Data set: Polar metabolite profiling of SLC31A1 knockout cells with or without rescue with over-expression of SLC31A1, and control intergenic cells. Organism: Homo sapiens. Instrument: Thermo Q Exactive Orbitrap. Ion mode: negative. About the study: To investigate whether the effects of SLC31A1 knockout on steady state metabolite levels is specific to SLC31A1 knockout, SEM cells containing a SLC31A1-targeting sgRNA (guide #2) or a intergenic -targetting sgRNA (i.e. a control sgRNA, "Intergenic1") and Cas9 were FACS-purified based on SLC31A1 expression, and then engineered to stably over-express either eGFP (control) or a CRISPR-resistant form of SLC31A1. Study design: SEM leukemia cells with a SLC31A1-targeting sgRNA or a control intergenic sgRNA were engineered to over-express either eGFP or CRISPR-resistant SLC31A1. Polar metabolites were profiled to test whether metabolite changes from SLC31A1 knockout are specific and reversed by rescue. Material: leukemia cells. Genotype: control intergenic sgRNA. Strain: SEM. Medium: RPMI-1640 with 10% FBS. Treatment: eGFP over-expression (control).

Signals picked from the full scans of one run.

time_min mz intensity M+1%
4.42 164.018 5.4e6 -
4.45 153.993 1.4e7 -
4.50 154.996 6.3e6 -
4.53 152.989 2.6e8 -
4.53 170.995 1.1e7 -
4.53 275.972 5.0e6 -
4.58 153.992 1.1e7 -
4.61 261.973 7.0e6 -
4.61 214.987 5.1e6 -
4.63 122.991 6.6e7 -
4.63 303.975 5.1e7 -
4.63 352.971 1.5e7 -
4.63 124.994 1.1e7 -
4.63 106.996 7.2e6 -
4.65 351.979 2.2e7 -
4.66 110.991 4.6e7 7
4.66 139.989 2.7e7 -
4.66 153.993 1.2e7 -
4.68 261.996 1.2e7 -
4.68 242.982 2.1e7 -
4.68 164.989 4.9e6 -
4.70 258.985 4.1e8 -
4.71 275.979 5.9e7 -
4.71 227.005 2.0e7 -
4.71 232.974 1.8e7 -
4.71 172.023 1.1e7 -
4.71 258.000 9.0e6 -
4.71 304.978 8.9e6 -
4.73 350.976 1.5e8 -
4.74 257.968 2.4e7 -
4.74 140.982 1.8e7 -
4.74 153.993 1.2e7 -
4.74 215.995 5.9e6 -
4.76 230.981 8.0e6 -
4.76 812.920 7.8e6 -
4.76 201.992 5.1e6 -
4.79 169.992 1.5e8 -
4.79 198.990 1.2e7 -
4.79 151.981 9.1e6 -
4.82 308.991 1.0e7 -
4.82 301.011 8.5e6 -
4.82 244.973 8.1e6 -
4.82 394.923 5.7e6 -
4.87 153.997 7.1e8 -
4.87 155.993 3.2e7 -
4.87 139.989 2.4e7 -
4.87 277.996 6.1e6 -
4.90 230.990 4.3e7 -
4.90 260.981 3.5e7 -
4.90 231.982 3.2e7 13
4.90 231.990 2.8e7 -
4.90 123.999 9.4e6 -
4.90 277.975 6.8e6 -
4.90 201.021 4.9e6 -
4.95 257.982 3.2e9 -
4.95 138.986 4.0e8 -
4.95 229.987 3.6e8 -
4.95 259.985 3.2e8 -
4.95 259.977 2.8e8 -
4.95 197.987 1.5e8 -
4.95 308.981 7.1e7 -
4.95 273.977 6.2e7 17
4.95 110.991 4.8e7 -
4.95 200.018 2.8e7 -
4.95 261.980 2.8e7 -
4.95 199.010 2.0e7 -
4.95 153.993 1.1e7 -
4.95 153.992 9.4e6 -
4.95 203.995 8.3e6 -
4.95 171.015 6.3e6 -
4.98 122.991 5.9e7 10
4.98 216.979 6.4e6 -
4.98 182.010 4.9e6 -
5.00 154.996 5.0e6 -
5.05 475.003 5.0e6 -
5.05 398.968 7.6e6 -
5.08 257.996 2.3e7 -
5.08 213.992 2.0e7 -
5.08 205.986 1.0e7 -
5.08 204.979 6.3e6 -
5.08 275.972 5.3e6 -
5.11 138.020 3.3e7 -
5.11 394.931 1.4e7 11
5.11 398.956 8.1e6 -
5.11 171.988 7.7e6 -
5.21 260.993 8.1e7 -
5.21 199.983 7.7e6 -
5.27 257.993 1.3e7 -
5.27 151.981 9.0e6 -
5.27 307.004 6.0e6 -
5.29 153.992 1.2e7 -
5.29 394.923 5.6e6 -
5.29 306.971 5.5e6 -
5.29 162.002 4.9e6 -
5.32 258.000 8.4e6 -
5.36 394.987 1.4e7 22
5.37 262.989 9.3e6 -
5.40 394.939 2.9e7 -
5.42 794.936 1.3e7 -
5.42 153.992 9.8e6 -
5.45 394.965 4.3e9 16
5.45 306.986 7.9e8 13
5.45 397.964 6.1e7 -
5.45 276.988 3.4e7 -
5.48 394.945 2.8e7 -
5.48 257.970 1.8e7 -
5.48 395.000 1.2e7 -
5.50 790.939 5.8e8 34
5.50 87.883 1.3e7 -
5.50 87.996 6.6e6 -
5.50 395.008 5.3e6 -
5.53 139.989 2.3e7 -
5.53 87.885 2.1e7 -
5.53 309.985 1.0e7 -
5.53 153.993 1.0e7 -
5.53 98.743 7.1e6 -
5.53 306.967 6.8e6 -
5.55 396.960 3.5e8 -
5.56 110.991 3.8e7 9
5.56 812.920 7.9e6 -
5.58 277.944 5.4e6 -
5.58 154.996 5.2e6 -
5.64 272.003 1.9e7 17
5.64 270.043 5.2e6 -
5.66 228.013 4.8e7 14
5.66 198.014 1.2e7 16
5.69 94.981 9.9e6 -
5.74 494.891 2.3e7 32
5.74 89.025 1.2e7 -
5.74 426.938 7.0e6 -
5.74 245.971 6.9e6 -
5.74 107.036 5.1e6 -
5.77 94.981 1.5e7 -
5.85 759.970 1.2e7 -
5.85 80.965 6.2e6 -
5.89 276.017 1.8e7 10
5.89 277.009 6.1e6 -
5.90 138.986 3.7e7 -
5.90 106.041 1.5e7 -
5.90 277.944 9.3e6 -
5.90 109.041 8.0e6 -
5.90 245.972 6.2e6 -
5.90 148.052 5.6e6 -
5.90 132.057 5.5e6 -
5.98 362.993 1.1e8 15
5.98 758.967 3.7e7 -
5.98 269.039 3.2e7 -
5.98 187.042 2.6e7 -
5.98 727.998 9.3e6 -
5.98 106.041 9.1e6 6
5.98 246.024 7.3e6 -
5.98 760.965 6.9e6 -
5.98 161.036 6.2e6 -
5.98 316.040 5.6e6 16
6.01 130.087 1.9e7 6
6.03 275.013 1.4e8 -
6.03 245.015 2.0e7 -
6.03 217.020 6.6e6 12
6.06 137.105 6.9e6 -
6.09 726.995 3.0e7 -
6.27 246.024 5.8e6 13
6.30 89.025 2.5e7 -
6.32 106.041 1.1e7 -
6.32 187.042 1.0e7 10
6.32 107.036 5.4e6 -
6.32 132.057 5.3e6 -
6.32 94.981 5.1e6 -
6.56 138.020 8.3e6 -
6.67 394.965 1.4e9 16
6.67 257.982 3.3e8 13
6.67 153.997 1.7e8 -
6.67 306.986 1.7e8 11
6.67 790.939 7.7e7 31
6.67 152.989 4.6e7 3
6.67 138.986 4.5e7 5
6.67 229.987 3.9e7 -
6.67 169.992 2.9e7 6
6.67 350.975 2.5e7 15
6.67 277.944 1.3e7 -
6.67 260.993 1.3e7 18
6.67 138.020 1.0e7 -
6.67 122.991 8.6e6 -
6.67 276.988 6.0e6 -
6.67 494.891 6.0e6 31
6.93 791.942 7.9e6 70
7.04 364.991 5.7e8 16
7.04 128.035 1.2e8 5
7.04 321.001 2.0e7 16
7.04 146.046 1.6e7 5
7.04 165.997 1.5e7 7
7.07 274.000 2.0e7 15
7.07 138.020 8.0e6 -
7.07 593.960 7.8e6 25
7.07 123.999 6.1e6 -
7.07 147.030 5.2e6 -
7.09 230.010 5.8e6 13
7.09 257.982 4.0e7 -
7.15 75.009 5.2e7 2
7.15 159.011 3.0e7 4
7.15 99.009 2.1e7 -
